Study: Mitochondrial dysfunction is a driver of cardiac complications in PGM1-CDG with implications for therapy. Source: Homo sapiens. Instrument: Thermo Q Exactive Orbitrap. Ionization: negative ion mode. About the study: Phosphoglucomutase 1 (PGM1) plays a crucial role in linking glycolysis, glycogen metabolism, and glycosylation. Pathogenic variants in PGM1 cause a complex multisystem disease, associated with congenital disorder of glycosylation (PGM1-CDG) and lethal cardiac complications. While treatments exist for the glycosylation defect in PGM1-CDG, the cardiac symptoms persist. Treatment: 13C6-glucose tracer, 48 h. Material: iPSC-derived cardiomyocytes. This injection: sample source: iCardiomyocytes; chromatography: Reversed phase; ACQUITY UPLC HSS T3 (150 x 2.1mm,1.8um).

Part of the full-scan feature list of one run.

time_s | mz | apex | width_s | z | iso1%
1394 | 580.434 | 1.1e6 | 9 | 1 | 37
1394 | 461.263 | 7.2e5 | 11 | 1 | 26
1394 | 244.119 | 6.4e5 | 24 | - | -
1395 | 201.113 | 2.6e6 | 15 | 1 | 10
1395 | 465.297 | 7.9e5 | 9 | - | -
1395 | 560.244 | 6.7e5 | 7 | 1 | 40
1395 | 464.105 | 5.4e5 | 32 | - | -
1395 | 239.148 | 5.1e5 | 17 | - | -
1396 | 227.142 | 2.1e6 | 13 | 1 | 13
1396 | 469.292 | 1.8e6 | 15 | - | -
1396 | 497.323 | 7.9e5 | 13 | 1 | 24
1396 | 354.064 | 7.6e5 | 9 | - | -
1396 | 456.316 | 6.6e5 | 11 | - | -
1396 | 513.319 | 6.1e5 | 18 | - | -
1396 | 326.069 | 6.1e5 | 9 | - | -
1396 | 471.308 | 5.6e5 | 10 | - | -
1396 | 225.157 | 5.3e5 | 13 | - | -
1396 | 388.270 | 5.2e5 | 14 | - | -
1396 | 227.139 | 5.1e5 | 13 | - | -
1396 | 555.330 | 4.5e5 | 6 | - | -
1396 | 566.455 | 2.4e6 | 9 | 1 | 45
1396 | 385.270 | 2.3e6 | 16 | - | -
1396 | 322.132 | 9.8e5 | 15 | - | -
1396 | 439.318 | 9.0e5 | 13 | 1 | 26
1396 | 390.150 | 6.3e5 | 16 | - | -
1397 | 386.254 | 7.0e5 | 14 | - | -
1397 | 308.147 | 7.2e6 | 15 | 1 | 16
1397 | 436.219 | 4.2e6 | 15 | 1 | 17
1397 | 475.279 | 2.2e6 | 11 | 1 | 27
1397 | 470.295 | 5.0e5 | 11 | - | -
1398 | 226.151 | 2.8e6 | 13 | - | -
1398 | 328.249 | 1.1e6 | 15 | - | -
1398 | 282.134 | 9.4e5 | 13 | - | -
1398 | 226.154 | 7.7e5 | 15 | - | -
1399 | 481.292 | 1.9e6 | 13 | 1 | 29
1399 | 386.273 | 5.3e5 | 15 | - | -
1400 | 270.243 | 6.2e6 | 16 | 1 | 16
1400 | 270.134 | 2.8e6 | 13 | 1 | 15
1400 | 525.355 | 2.3e6 | 14 | 1 | 31
1400 | 226.159 | 4.8e5 | 7 | - | -
1400 | 507.344 | 5.9e5 | 14 | - | -
1401 | 527.407 | 6.8e5 | 10 | 1 | 31
1401 | 468.345 | 5.0e5 | 15 | - | -
1402 | 256.119 | 7.8e5 | 16 | - | -
1402 | 438.286 | 5.7e5 | 14 | - | -
1403 | 271.155 | 2.3e6 | 17 | - | -
1403 | 528.329 | 6.0e5 | 16 | - | -
1403 | 437.223 | 5.5e5 | 6 | - | -
1404 | 313.213 | 2.0e6 | 16 | 1 | 19
1404 | 192.139 | 8.4e5 | 46 | - | -
1404 | 224.093 | 4.9e5 | 12 | - | -
1404 | 164.084 | 4.8e5 | 16 | - | -
1405 | 210.114 | 7.7e5 | 61 | - | -
1405 | 314.197 | 1.5e6 | 17 | 1 | 18
1405 | 300.145 | 5.9e5 | 54 | - | -
1406 | 450.297 | 8.1e5 | 10 | 1 | 28
1409 | 223.145 | 5.1e6 | 18 | 1 | 15
1409 | 338.269 | 5.1e5 | 16 | - | -
1410 | 301.213 | 1.9e6 | 19 | 1 | 17
1410 | 509.360 | 7.2e5 | 20 | 1 | 35
1410 | 283.210 | 6.8e5 | 16 | - | -
1411 | 379.296 | 2.0e6 | 13 | 1 | 24
1412 | 282.207 | 4.3e6 | 16 | - | -
1413 | 241.192 | 9.5e5 | 17 | - | -
1413 | 252.160 | 1.3e6 | 58 | - | -
1413 | 85.030 | 1.1e6 | 22 | - | -
1414 | 139.077 | 7.0e6 | 15 | 1 | 8
1415 | 185.118 | 4.3e5 | 37 | - | -
1415 | 355.259 | 9.7e5 | 17 | - | -
1416 | 230.140 | 7.7e5 | 16 | - | -
1417 | 199.098 | 6.0e5 | 17 | - | -
1418 | 253.156 | 2.5e6 | 13 | 1 | 13
1418 | 221.130 | 6.0e5 | 15 | - | -
1419 | 116.929 | 9.4e6 | 23 | - | -
1419 | 342.228 | 3.0e6 | 22 | 1 | 20
1419 | 196.098 | 2.7e6 | 14 | 1 | 11
1419 | 264.197 | 7.8e5 | 15 | - | -
1419 | 314.160 | 1.3e6 | 50 | - | -
1419 | 127.113 | 1.2e6 | 14 | - | -
1420 | 125.097 | 4.4e5 | 46 | - | -
1420 | 329.207 | 7.2e5 | 17 | - | -
1420 | 383.254 | 4.8e5 | 14 | - | -
1421 | 206.119 | 1.6e6 | 18 | - | -
1421 | 343.259 | 8.5e6 | 24 | 1 | 19
1422 | 283.239 | 1.4e6 | 21 | 1 | 17
1422 | 319.215 | 4.8e5 | 22 | - | -
1423 | 510.392 | 8.1e5 | 13 | - | -
1424 | 296.186 | 2.4e6 | 25 | 1 | 16
1424 | 213.169 | 1.1e6 | 20 | - | -
1424 | 329.244 | 7.5e5 | 24 | 1 | 24
1424 | 129.092 | 1.5e6 | 40 | - | -
1424 | 295.202 | 1.2e6 | 18 | 1 | 19
1424 | 354.283 | 8.6e5 | 16 | - | -
1424 | 226.139 | 5.9e5 | 12 | - | -
1425 | 130.944 | 1.5e7 | 4 | 1 | 1
1425 | 411.322 | 2.3e6 | 13 | 1 | 27
1425 | 274.166 | 1.7e6 | 20 | 1 | 15
1425 | 264.137 | 4.9e5 | 17 | - | -
1426 | 212.166 | 9.4e6 | 19 | - | -
1426 | 207.150 | 3.4e6 | 27 | 1 | 13
1426 | 455.313 | 2.1e6 | 13 | - | -
1426 | 200.166 | 7.6e5 | 14 | - | -
1426 | 226.151 | 5.4e5 | 7 | - | -
1426 | 279.207 | 4.7e5 | 22 | - | -
1427 | 224.166 | 1.4e6 | 35 | 1 | 17
1427 | 523.339 | 5.4e5 | 18 | - | -
1428 | 507.345 | 4.9e5 | 13 | 1 | 31
1429 | 340.212 | 5.3e6 | 17 | 1 | 20
1430 | 214.145 | 3.7e6 | 31 | 1 | 13
1430 | 397.307 | 7.2e5 | 42 | 1 | 26
1430 | 223.083 | 4.6e5 | 48 | - | -
1430 | 226.151 | 4.4e5 | 12 | - | -
1431 | 220.098 | 4.9e5 | 12 | - | -
1431 | 270.134 | 8.0e6 | 12 | 1 | 15
1432 | 355.223 | 4.7e5 | 12 | - | -
1433 | 243.171 | 6.4e5 | 34 | - | -
1434 | 130.944 | 1.5e7 | 10 | - | -
1434 | 255.072 | 8.0e5 | 51 | - | -
1434 | 213.113 | 1.1e7 | 12 | 1 | 11
1434 | 169.123 | 1.5e6 | 11 | - | -
1434 | 199.134 | 9.0e5 | 24 | - | -
1434 | 287.197 | 7.0e5 | 51 | - | -
1434 | 510.329 | 5.8e5 | 10 | - | -
1435 | 467.313 | 1.1e6 | 10 | 1 | 29
1435 | 169.048 | 7.9e5 | 165 | - | -
1436 | 123.082 | 1.6e6 | 12 | - | -
1436 | 182.119 | 1.0e6 | 16 | - | -
1436 | 180.103 | 6.8e5 | 18 | - | -
1436 | 541.423 | 6.0e5 | 7 | 1 | 35
1436 | 130.944 | 1.4e7 | 5 | - | -
1436 | 240.160 | 1.3e7 | 16 | 1 | 15
1436 | 286.166 | 2.1e6 | 20 | 1 | 16
1436 | 328.176 | 5.8e5 | 34 | - | -
1436 | 229.144 | 4.9e5 | 43 | - | -
1437 | 300.181 | 1.5e7 | 13 | 1 | 15
1437 | 370.259 | 7.9e5 | 17 | 1 | 28
1437 | 276.137 | 5.1e5 | 9 | - | -
1438 | 222.150 | 2.8e6 | 21 | 1 | 12
1438 | 159.122 | 6.3e5 | 171 | - | -
1438 | 215.129 | 3.2e6 | 12 | 1 | 13
1438 | 224.093 | 7.6e5 | 13 | - | -
1439 | 242.132 | 8.0e5 | 14 | - | -
1439 | 357.238 | 6.3e5 | 20 | - | -
1439 | 113.022 | 5.6e5 | 55 | - | -
1441 | 483.308 | 2.2e6 | 12 | 1 | 27
1441 | 242.176 | 8.6e6 | 15 | 1 | 13
1441 | 282.171 | 2.4e6 | 33 | 1 | 16
1441 | 370.186 | 8.3e5 | 16 | - | -
1441 | 582.449 | 4.8e5 | 14 | - | -
1442 | 471.308 | 7.7e5 | 13 | 1 | 25
1442 | 485.287 | 4.0e6 | 9 | 1 | 24
1443 | 130.944 | 1.5e7 | 4 | - | -
1443 | 170.155 | 6.9e6 | 14 | 1 | 11
1443 | 324.142 | 3.2e6 | 13 | 1 | 15
1443 | 452.214 | 2.3e6 | 14 | - | -
1443 | 342.064 | 2.1e6 | 13 | - | -
1443 | 198.150 | 1.2e6 | 18 | - | -
1443 | 485.323 | 8.8e5 | 11 | - | -
1443 | 243.137 | 7.9e5 | 13 | - | -
1443 | 169.017 | 7.5e5 | 60 | - | -
1443 | 250.181 | 6.5e5 | 16 | - | -
1443 | 254.176 | 5.9e5 | 24 | - | -
1445 | 283.103 | 1.3e6 | 121 | - | -
1445 | 272.150 | 7.6e5 | 17 | - | -
1445 | 453.217 | 4.3e5 | 6 | - | -
1445 | 253.192 | 3.2e6 | 13 | 1 | 13
1447 | 494.334 | 8.2e5 | 11 | - | -
1448 | 208.134 | 3.0e6 | 14 | 1 | 12
1448 | 242.146 | 9.4e5 | 7 | - | -
1448 | 169.012 | 4.9e5 | 165 | - | -
1448 | 242.148 | 4.4e5 | 6 | - | -
1449 | 294.170 | 3.9e6 | 11 | 1 | 19
1449 | 274.202 | 3.8e6 | 11 | - | -
1449 | 241.156 | 7.7e5 | 13 | - | -
1449 | 223.145 | 2.9e6 | 10 | 1 | 14
1449 | 328.212 | 2.3e6 | 11 | 1 | 21
1449 | 223.095 | 9.9e5 | 11 | - | -
1449 | 366.262 | 9.8e5 | 11 | - | -
1449 | 354.191 | 4.8e5 | 14 | - | -
1449 | 526.166 | 4.6e5 | 9 | - | -
1449 | 443.385 | 4.4e5 | 10 | - | -
1450 | 251.132 | 1.3e6 | 12 | - | -
1450 | 208.098 | 7.8e5 | 21 | - | -
1450 | 297.218 | 5.8e5 | 12 | - | -
1450 | 142.095 | 1.7e6 | 13 | - | -
1450 | 275.205 | 6.3e5 | 13 | - | -
1450 | 316.212 | 4.9e5 | 45 | - | -
1450 | 315.228 | 4.3e5 | 19 | - | -
1451 | 130.944 | 1.6e7 | 8 | - | -
1451 | 270.207 | 1.2e6 | 10 | - | -
1451 | 513.355 | 4.4e5 | 9 | - | -
1451 | 330.228 | 2.1e6 | 10 | 1 | 18
1452 | 385.306 | 2.8e6 | 11 | 1 | 24
1452 | 268.192 | 2.3e6 | 13 | 1 | 17
1452 | 270.087 | 1.7e6 | 54 | 1 | 14
1452 | 337.285 | 1.0e6 | 49 | - | -
1453 | 358.222 | 9.6e5 | 17 | - | -
1453 | 73.030 | 1.4e7 | 3 | - | -
1453 | 344.207 | 6.9e5 | 25 | - | -
1454 | 269.088 | 1.5e7 | 58 | 1 | 9
